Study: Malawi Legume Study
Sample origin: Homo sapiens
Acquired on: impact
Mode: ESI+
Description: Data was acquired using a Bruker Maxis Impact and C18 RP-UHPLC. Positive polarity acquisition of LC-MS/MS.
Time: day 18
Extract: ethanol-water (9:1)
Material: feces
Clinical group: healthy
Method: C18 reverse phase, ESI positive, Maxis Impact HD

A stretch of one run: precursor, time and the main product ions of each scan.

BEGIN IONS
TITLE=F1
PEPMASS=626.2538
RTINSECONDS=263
147.0426 24
177.0527 27
178.0621 6
239.9477 4
245.9350 7
247.9299 5
268.9407 6
270.9157 5
289.9373 6
291.1302 10
293.0187 4
322.0856 4
351.8668 4
357.2772 4
393.9666 4
426.9259 4
475.9838 6
476.0198 4
476.9871 5
478.9994 4
479.9933 4
484.9616 5
494.6511 5
541.0098 13
559.0230 5
623.0305 100
623.4056 4
624.0469 35
END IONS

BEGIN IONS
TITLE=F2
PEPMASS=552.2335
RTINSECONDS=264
147.1220 7
164.1468 6
222.1586 9
231.1751 6
350.1782 6
377.2184 7
392.7053 6
395.2305 18
413.2359 27
414.2433 10
419.1268 9
431.2419 11
440.7903 6
448.3154 7
455.8698 7
473.5458 7
491.0070 5
492.0396 6
493.2027 33
496.8633 8
511.2065 29
512.1857 7
514.3312 6
526.9055 9
529.2143 100
530.2183 25
531.2220 18
547.2206 11
END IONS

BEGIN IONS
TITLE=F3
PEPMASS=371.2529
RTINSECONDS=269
105.0682 42
122.1071 49
151.1118 43
157.1081 45
163.0050 38
182.9979 35
185.1292 39
187.1095 36
201.1308 56
209.1429 42
216.1676 52
227.9910 36
239.1799 52
241.1974 42
265.1911 45
275.8726 38
285.2094 66
285.9902 36
295.0569 44
310.1812 49
333.0950 43
338.9995 57
348.9956 35
353.2459 100
354.2502 62
355.9436 47
356.2267 38
364.2830 38
END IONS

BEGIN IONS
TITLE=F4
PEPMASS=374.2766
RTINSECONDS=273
119.0863 3
131.0850 3
133.1007 3
145.1013 6
147.1168 2
157.1012 2
159.1163 6
161.1312 2
171.1163 3
173.1315 3
185.1318 5
199.1470 6
213.1628 6
227.1428 3
227.1787 4
239.1785 9
240.1810 2
245.1524 8
247.1689 3
254.2013 6
255.2071 3
273.1841 4
319.2407 3
337.2518 6
355.2625 100
356.2657 31
357.2682 4
374.2771 9
END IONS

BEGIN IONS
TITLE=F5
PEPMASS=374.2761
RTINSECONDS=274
119.0869 2
131.0852 3
143.0847 2
145.1002 4
147.1167 3
157.1010 3
159.1168 6
171.1163 4
173.1330 3
183.1155 2
185.1311 5
199.1481 4
213.1626 6
227.1414 2
227.1779 5
239.1788 10
245.1535 8
247.1677 2
254.2011 7
255.2071 2
259.1689 2
273.1830 4
319.2412 4
337.2538 5
355.2621 100
356.2653 31
357.2701 4
374.2750 10
END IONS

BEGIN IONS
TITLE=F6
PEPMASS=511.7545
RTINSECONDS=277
95.0862 8
131.0885 5
147.1162 8
165.1337 5
199.0356 5
201.0066 5
207.0381 5
213.0050 5
237.0273 6
245.0307 5
261.0201 5
279.0381 22
291.0368 5
293.0125 5
297.0446 4
323.0556 5
335.0232 5
423.3668 5
425.1142 6
448.5277 5
481.0872 20
491.2481 9
491.7509 8
500.1992 12
500.2482 100
500.7474 68
501.2481 31
511.7548 17
END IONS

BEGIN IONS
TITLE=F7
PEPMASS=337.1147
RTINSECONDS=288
84.9641 59
102.0489 83
115.0393 76
152.9922 59
157.1251 44
170.0389 61
199.9569 51
201.0930 44
222.9078 100
245.1082 81
248.1260 44
255.9102 76
261.0357 41
263.9142 46
291.0584 76
294.0049 41
295.1978 41
296.1790 61
308.1718 85
312.9265 88
330.9112 39
331.2207 46
335.2200 100
END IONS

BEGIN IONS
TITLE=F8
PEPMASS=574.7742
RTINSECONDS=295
91.0583 9
109.1034 19
119.0837 14
131.0125 11
161.1368 16
170.9953 14
195.0466 13
197.0097 9
219.0129 14
279.0334 28
327.7114 11
337.2142 11
371.0617 10
425.1004 11
459.1897 9
473.4969 9
481.0891 26
513.2208 16
513.7090 10
515.9670 11
521.5263 10
554.2753 10
554.7198 11
554.7499 11
563.2627 100
563.7629 80
564.2611 24
564.7728 9
END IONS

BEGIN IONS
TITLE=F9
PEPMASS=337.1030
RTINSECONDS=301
83.0507 7
111.1166 8
118.9237 9
132.9916 5
144.0907 6
149.0996 7
157.9734 6
176.9420 6
184.8852 6
189.0264 8
201.0731 10
218.0390 9
235.0705 5
242.9868 9
263.1279 6
277.0004 6
294.0638 8
296.9989 9
298.9645 7
299.9446 7
303.2404 6
315.0788 7
322.0141 7
328.9291 5
331.2179 7
335.2020 5
335.2328 11
337.1041 100
END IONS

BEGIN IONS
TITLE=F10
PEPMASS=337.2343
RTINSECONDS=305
88.0394 54
109.0668 51
120.0823 59
187.1398 51
210.9646 49
223.0675 76
229.0403 56
229.9892 93
234.9403 56
236.1128 61
252.9254 63
268.0324 44
273.1199 76
279.1503 44
280.2437 85
288.0917 93
302.3549 51
307.0498 56
313.1883 63
315.0079 81
331.2094 100
332.2262 76
335.1502 54
335.2163 68
END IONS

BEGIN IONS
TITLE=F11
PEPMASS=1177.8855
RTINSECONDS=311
195.1376 2
339.2667 3
357.2784 100
358.2818 26
359.2850 4
375.2892 11
376.2917 3
785.5949 32
786.6009 16
787.6011 4
END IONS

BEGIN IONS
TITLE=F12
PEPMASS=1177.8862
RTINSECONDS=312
275.1993 3
339.2690 3
357.2787 100
358.2816 26
359.2867 3
375.2895 11
376.2945 3
749.5717 2
785.5958 32
786.6021 14
787.6061 5
END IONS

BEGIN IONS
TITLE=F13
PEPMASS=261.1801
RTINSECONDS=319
88.0452 9
105.0555 10
134.0140 6
217.1154 8
219.0531 9
219.1363 7
227.0158 13
231.9518 7
243.0849 8
257.7687 10
261.1798 100
END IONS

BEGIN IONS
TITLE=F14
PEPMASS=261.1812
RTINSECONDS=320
76.9570 3
93.0324 4
111.0862 5
135.1170 3
163.1472 3
184.9798 3
204.0124 6
209.9557 4
249.0617 4
256.8930 5
256.9461 4
261.1813 100
END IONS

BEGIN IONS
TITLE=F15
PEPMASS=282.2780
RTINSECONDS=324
83.0891 7
93.0699 8
112.1225 6
118.9225 8
133.0684 5
141.0449 9
154.0874 6
184.0714 5
195.1702 8
209.1848 5
223.0938 7
223.1931 7
228.0155 7
233.0623 6
239.2534 4
242.9447 6
244.9787 7
254.2002 5
264.2751 8
265.1817 8
282.2769 100
END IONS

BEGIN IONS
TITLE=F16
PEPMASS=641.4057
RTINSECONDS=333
83.0881 8
112.9881 7
115.0559 7
119.0862 7
128.0721 10
134.0928 10
152.8920 10
173.1273 12
177.1068 7
185.0440 11
186.0470 9
204.9544 8
303.1302 8
325.3390 8
337.2741 12
398.3024 10
424.0644 10
435.0715 9
478.5117 10
490.1201 8
541.6725 8
545.1113 7
561.0211 8
566.0587 8
575.0959 7
577.4393 10
604.8265 7
641.3991 100
END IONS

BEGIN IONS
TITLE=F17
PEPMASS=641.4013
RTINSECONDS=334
104.0502 8
120.0829 8
136.9200 8
155.0928 7
184.0688 8
219.2121 8
256.9146 7
269.9290 7
284.9956 7
331.2180 8
339.2068 8
346.9501 9
414.0406 8
429.0438 7
457.1083 8
513.1830 10
515.5303 11
520.2320 7
521.2516 8
524.5659 8
558.2420 9
586.5369 8
590.9710 8
593.9504 8
597.8336 9
626.4628 10
638.3558 9
641.4047 100
END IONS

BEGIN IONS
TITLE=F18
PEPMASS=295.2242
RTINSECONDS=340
85.0296 2
105.0725 3
107.0517 3
109.1006 4
121.0881 3
125.0988 4
134.9393 3
135.1138 3
159.1133 3
166.0838 3
197.0826 3
217.0974 3
237.2165 4
238.2204 3
255.2333 12
263.1583 3
267.9929 3
269.1108 3
273.1392 8
275.1540 5
277.2720 3
280.2944 5
284.1167 3
285.0572 3
295.2225 100
END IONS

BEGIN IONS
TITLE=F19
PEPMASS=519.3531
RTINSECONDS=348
86.1014 5
87.1011 4
88.0432 5
104.1079 27
121.1004 4
124.9964 7
139.0390 4
168.0792 4
179.0693 6
181.1018 5
182.0401 5
184.0711 100
185.0753 7
238.9642 5
265.2545 4
287.1194 4
320.6595 4
325.0021 5
339.2895 4
342.0590 5
357.2797 5
393.0253 4
402.0852 5
451.4771 5
483.1740 5
490.0418 4
497.1766 4
502.3356 4
END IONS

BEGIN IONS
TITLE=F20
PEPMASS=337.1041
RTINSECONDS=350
109.0197 4
136.9300 6
139.0408 6
159.1159 8
166.8677 6
175.9526 7
206.1223 6
215.8958 10
240.9136 7
241.1908 5
243.0839 5
249.0157 6
265.2154 4
275.1194 10
289.1202 7
301.0833 7
310.8814 5
320.0234 6
325.1690 6
326.0215 5
326.1676 7
329.1938 4
333.9667 6
335.2336 5
337.1049 100
END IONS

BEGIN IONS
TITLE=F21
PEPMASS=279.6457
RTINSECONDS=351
86.1001 20
104.1094 35
109.1001 20
121.1004 20
124.9947 19
131.0026 24
132.0846 17
149.9953 23
153.1645 30
154.9535 24
169.0381 20
180.1385 17
184.0745 100
191.9958 17
198.9712 47
201.0436 17
202.9981 18
205.1038 17
213.9121 18
216.9880 53
219.1718 19
228.9743 30
234.9916 17
240.0955 42
244.0204 40
246.9882 26
255.1136 26
261.1375 17
END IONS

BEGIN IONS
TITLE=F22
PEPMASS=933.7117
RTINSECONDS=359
243.0905 4
261.1010 8
319.1952 6
337.2052 38
338.2076 8
343.2199 3
355.2164 98
356.2176 13
357.2220 3
373.2265 9
374.2282 2
631.4304 2
635.3409 2
635.4586 100
636.4611 42
637.4633 7
END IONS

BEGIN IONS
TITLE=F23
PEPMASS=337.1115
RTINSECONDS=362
131.0026 29
161.0592 33
205.0976 21
216.9092 22
231.1105 23
237.1465 23
242.9071 32
243.1966 32
260.9258 28
261.1041 24
263.0752 31
273.0021 21
276.1636 32
294.1704 26
306.7289 23
309.1722 26
309.9316 26
319.1661 33
325.1642 27
329.0399 28
332.2259 28
333.0364 26
335.2170 100
END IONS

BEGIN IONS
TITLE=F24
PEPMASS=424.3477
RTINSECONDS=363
83.0845 7
85.0317 21
95.0875 7
107.0775 5
127.0358 5
137.1354 6
142.9505 5
150.1385 6
163.1508 7
203.1816 5
212.0457 5
220.9377 5
226.0817 7
243.1331 5
263.2299 6
264.2709 6
265.2495 8
291.9976 6
293.2452 6
301.1185 5
305.0620 5
313.1933 6
337.2088 14
353.2416 7
356.2216 7
362.2917 6
394.1881 8
424.3425 100
END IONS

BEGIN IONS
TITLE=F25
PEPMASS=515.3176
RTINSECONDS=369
86.1019 2
104.1074 26
105.1111 4
120.0831 2
146.9801 5
278.1610 2
308.1295 2
313.2691 3
313.3281 2
323.1919 3
328.3324 2
359.1911 3
362.1000 3
365.1606 3
397.2603 2
454.9627 2
459.2452 24
460.2571 7
470.9815 2
478.2514 2
478.3250 5
479.2582 3
482.4016 3
485.7880 3
487.7899 2
496.3552 4
512.2247 2
515.3198 100
END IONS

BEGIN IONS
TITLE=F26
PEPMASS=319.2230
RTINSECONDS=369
102.0624 4
105.0459 4
107.0905 5
121.1023 8
139.0758 4
181.1559 4
184.0717 4
198.9688 4
212.0745 6
213.1153 7
218.8907 4
231.2112 6
234.8718 5
255.0625 4
258.0168 4
262.8929 5
274.0168 4
275.1127 6
277.1643 6
279.1956 5
295.8907 4
303.9715 6
319.2277 100
END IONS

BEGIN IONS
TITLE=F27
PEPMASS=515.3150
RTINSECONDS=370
100.0802 9
104.1074 61
146.9786 34
152.0788 11
158.8824 11
162.9474 15
165.0787 8
184.0721 17
188.9207 11
198.9723 14
204.0633 10
216.9728 11
281.7493 10
288.1590 13
313.2755 30
340.2807 8
361.6867 10
363.7893 9
373.2812 12
386.7196 13
394.1516 11
401.1657 10
455.1402 10
459.2489 100
460.2553 13
460.5047 9
469.2172 9
512.7359 8
END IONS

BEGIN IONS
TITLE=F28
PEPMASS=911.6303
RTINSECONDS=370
103.0542 83
120.0813 78
146.9003 86
191.0143 83
211.9303 72
232.7934 78
236.9695 75
299.9900 67
313.2479 86
313.2761 78
399.2406 72
402.8310 69
455.6816 89
457.1804 67
460.8645 100
497.3638 92
518.3171 100
534.2700 64
576.0817 83
609.1037 64
612.9208 67
663.0402 67
683.9361 78
713.3521 69
839.0538 83
847.7017 69
850.3264 67
855.3321 72
END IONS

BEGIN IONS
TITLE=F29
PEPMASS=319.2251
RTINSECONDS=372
81.0731 8
100.9985 7
137.0918 4
149.1026 3
151.1053 5
154.9407 3
172.9521 3
184.0721 3
189.0634 4
190.0438 3
194.8508 6
202.9476 4
224.0438 3
243.0695 3
244.9433 4
252.9857 4
254.0773 4
277.1580 7
278.1468 5
284.0132 3
294.1436 5
314.0403 4
319.2264 100
END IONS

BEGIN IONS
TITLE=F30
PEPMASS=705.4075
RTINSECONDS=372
104.1055 10
133.0680 8
140.0525 6
165.0996 8
177.1187 6
180.9503 8
184.0724 100
185.0757 12
201.0461 6
266.2876 7
283.1233 6
361.1873 13
381.2982 6
431.0659 7
523.4723 7
543.3604 12
544.3525 12
563.5060 15
566.5562 11
567.5194 9
598.1258 6
636.3745 6
644.0104 9
656.9247 6
684.9430 7
703.5651 9
703.7690 9
705.4043 69
END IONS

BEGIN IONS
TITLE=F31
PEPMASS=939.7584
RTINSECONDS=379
321.2102 12
322.2134 2
339.2208 47
340.2245 10
345.2379 14
357.2313 51
358.2360 9
375.2417 23
376.2459 4
639.4902 100
640.4937 40
641.4960 9
END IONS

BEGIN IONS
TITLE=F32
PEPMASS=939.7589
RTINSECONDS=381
321.2108 9
339.2208 37
340.2243 8
345.2374 10
357.2313 42
358.2344 10
375.2415 19
376.2469 3
639.4901 100
640.4933 40
641.4966 8
END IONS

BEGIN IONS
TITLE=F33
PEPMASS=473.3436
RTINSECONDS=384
81.0753 5
85.1075 5
115.0699 5
117.0887 8
137.0977 5
165.1276 5
175.1334 11
179.9615 5
199.0318 11
233.1539 5
251.1779 5
255.1421 5
257.1082 5
265.2413 4
268.9571 6
301.1120 5
309.2180 5
317.0403 6
321.2941 4
339.2231 6
345.2385 6
414.7177 5
437.7762 5
448.7688 5
454.2632 5
454.3677 5
471.3323 6
473.3468 100
END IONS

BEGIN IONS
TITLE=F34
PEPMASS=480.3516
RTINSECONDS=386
85.0672 7
101.0630 6
104.1081 24
123.1158 6
125.0037 14
161.0248 6
181.0265 19
184.0770 22
195.0873 5
240.0956 12
266.1514 6
267.2663 5
278.1320 6
314.2126 6
315.1077 5
318.2632 5
324.1469 6
339.2818 14
340.2415 6
341.2996 25
380.1761 5
420.2662 7
426.0330 5
428.3347 5
432.7645 5
445.2860 6
478.2927 8
480.3489 100
END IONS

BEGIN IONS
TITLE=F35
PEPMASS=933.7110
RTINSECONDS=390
337.2054 9
343.2223 22
355.2158 48
356.2198 9
373.2269 35
374.2302 6
635.4594 100
636.4619 36
637.4646 8
639.4532 3
641.4822 4
END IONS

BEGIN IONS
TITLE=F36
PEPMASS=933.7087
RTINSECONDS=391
161.0939 2
337.2069 11
343.2238 17
344.2290 3
355.2155 57
356.2157 9
357.2204 4
373.1852 5
373.2242 26
374.2316 5
375.2338 4
463.2330 2
590.9187 2
635.3091 2
635.4584 100
636.4612 46
637.4669 14
639.4531 5
774.9332 2
881.7678 2
END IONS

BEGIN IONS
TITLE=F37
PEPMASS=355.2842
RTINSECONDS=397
77.0006 50
90.9784 54
111.0615 44
120.0652 69
137.0845 54
142.0312 56
155.1122 75
160.0829 52
173.1202 40
185.0723 67
196.9420 67
239.1917 44
243.0609 75
262.0429 58
266.2456 79
273.1149 54
288.9319 50
296.6750 81
313.3269 73
313.8482 46
317.2583 42
320.0276 56
321.2028 73
331.3047 100
338.3345 60
339.3555 85
340.1506 83
353.2451 67
END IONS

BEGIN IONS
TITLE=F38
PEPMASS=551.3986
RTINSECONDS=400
112.0289 6
131.0010 6
149.0135 6
167.0232 3
197.1215 9
206.1253 5
223.0467 4
243.1425 5
263.2372 4
319.1931 4
337.2055 28
338.2073 4
355.2159 3
374.2588 100
374.7603 40
375.2582 10
375.7606 5
376.2568 3
551.4003 3
END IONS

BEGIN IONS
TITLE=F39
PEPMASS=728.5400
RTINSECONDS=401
149.0128 4
197.1179 3
206.1279 4
243.1451 10
337.2036 8
374.2123 2
374.2573 49
374.7611 24
375.2603 5
377.2662 100
378.2700 18
379.2719 3
393.2312 2
551.4001 17
551.8996 15
552.4071 5
552.9064 2
END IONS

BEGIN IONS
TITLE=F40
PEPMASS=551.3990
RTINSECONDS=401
81.0719 3
112.0304 3
131.0012 7
133.0834 2
149.0101 10
153.1289 3
163.1481 2
167.0224 10
177.1105 3
197.1236 5
206.1244 15
207.1280 4
243.1450 6
245.2257 4
263.2340 9
319.1999 5
337.2065 37
338.2070 9
371.2237 6
374.2096 3
374.2572 100
374.7063 4
374.7617 38
375.2248 2
375.2628 19
375.7604 7
376.2592 3
399.2453 3
END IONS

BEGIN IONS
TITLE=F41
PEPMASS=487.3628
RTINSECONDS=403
115.0771 2
139.1489 2
184.0633 2
212.9582 1
235.0367 3
239.0913 2
299.2267 1
307.1271 2
313.1600 3
313.2755 4
314.2853 1
337.2099 4
338.2258 2
375.1042 2
383.6768 1
384.1676 1
393.2371 4
414.3076 2
424.0295 1
426.1857 1
429.2085 2
438.2886 1
444.9764 2
445.2567 1
449.2768 2
451.1865 1
484.3908 2
487.3620 100
END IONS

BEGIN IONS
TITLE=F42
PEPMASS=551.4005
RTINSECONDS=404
131.0028 4
133.1027 3
149.0114 4
167.0217 3
197.1187 9
206.1238 8
243.1410 3
319.1956 8
337.2057 30
337.2796 3
338.2068 3
355.2152 3
374.2585 100
374.7588 45
375.2609 11
375.7634 4
394.7740 3
395.2679 2
551.4075 3
END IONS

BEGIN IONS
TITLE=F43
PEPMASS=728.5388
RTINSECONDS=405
131.0032 2
319.1904 2
337.2039 11
374.2585 46
374.7614 21
375.2625 8
376.2563 2
377.2667 100
378.2703 17
551.3989 17
551.9024 14
552.4008 5
END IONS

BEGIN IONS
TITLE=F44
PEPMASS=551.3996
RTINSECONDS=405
81.0731 3
131.0031 7
149.0136 7
167.0230 3
197.1199 16
206.1246 10
243.1417 2
319.1947 9
337.2049 35
337.2753 2
338.2057 9
355.2129 4
374.2591 100
374.7599 39
375.2636 11
375.7624 5
376.2503 3
393.2291 2
394.7747 3
395.2821 2
551.3932 4
END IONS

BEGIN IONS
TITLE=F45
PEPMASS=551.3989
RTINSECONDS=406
109.1009 2
131.0015 6
147.1164 4
149.0112 10
197.1231 13
198.1145 2
206.1249 5
263.2430 4
319.1986 4
337.2039 23
337.2786 3
338.2073 2
355.2175 5
374.0842 2
374.2598 100
374.7160 3
374.7591 52
375.2623 15
375.7691 4
393.2303 2
548.2797 5
551.3964 4
END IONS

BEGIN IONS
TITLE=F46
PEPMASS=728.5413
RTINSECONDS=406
206.1199 3
243.1429 3
319.1924 2
337.2060 6
374.2573 19
374.7605 10
375.2626 5
377.2661 100
378.2726 15
551.4002 11
551.8997 8
END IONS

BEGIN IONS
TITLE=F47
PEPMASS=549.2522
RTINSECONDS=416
81.0764 5
86.0999 7
189.9901 5
202.2421 5
371.9440 5
391.1861 5
393.2378 6
405.2062 7
406.2070 7
420.2342 9
421.2348 7
422.2418 5
433.2044 22
434.2025 7
447.2005 9
461.2036 15
461.2664 5
462.1932 7
487.2779 7
489.3067 6
493.2596 10
521.2495 24
522.2556 11
546.3683 14
546.4872 5
547.3657 6
547.4888 5
549.2532 100
END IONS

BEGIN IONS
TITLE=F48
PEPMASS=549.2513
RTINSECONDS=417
186.9860 2
264.1501 2
314.1306 2
376.1838 2
390.1862 3
392.1848 3
405.2083 6
406.2155 3
419.1817 4
419.2297 5
420.2295 4
421.2014 2
421.2438 6
422.2475 2
423.2363 2
433.2054 8
434.2103 3
461.1933 3
487.2798 4
493.2540 4
494.2710 6
521.2588 14
522.2676 6
523.2621 3
546.3558 4
547.3615 2
547.4907 2
549.2510 100
END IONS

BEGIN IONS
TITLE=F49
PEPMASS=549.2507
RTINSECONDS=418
104.1055 6
184.0723 4
329.1983 6
341.3021 5
391.1880 6
405.2109 11
419.1983 4
419.2224 4
420.2265 4
421.2389 10
433.2107 15
434.2017 4
434.2413 4
448.1978 4
448.2960 4
449.2262 5
449.2779 3
461.2045 6
461.2733 6
487.2946 6
488.2858 4
493.2678 4
521.2006 4
521.2540 10
522.2644 9
546.3478 5
547.3531 7
549.2510 100
END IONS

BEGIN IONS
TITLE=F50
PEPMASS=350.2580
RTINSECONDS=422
81.0736 14
93.0630 10
95.0899 8
121.1002 7
123.1153 8
131.0000 16
136.0644 9
149.0131 7
167.0256 15
184.0682 12
186.1031 7
227.9950 8
231.1461 7
233.9613 9
239.2354 9
245.0552 8
258.2465 8
276.1604 8
290.1835 8
301.2887 10
304.7656 9
313.2012 9
313.2193 10
313.2728 18
329.2427 10
331.2180 49
332.2199 14
350.2599 100
END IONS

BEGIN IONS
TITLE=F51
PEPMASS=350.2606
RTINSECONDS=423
84.0392 15
95.0877 8
109.1022 6
112.0328 10
131.0016 7
145.1025 6
149.0148 7
151.1278 7
209.0849 8
212.1211 8
231.1373 6
239.2184 8
248.1732 6
264.2324 6
283.1536 7
308.9506 6
313.1724 7
313.2713 10
313.3143 8
314.1981 7
330.8427 6
331.2237 21
331.7663 7
332.1865 7
332.2222 10
333.1355 10
334.1714 8
350.2606 100
END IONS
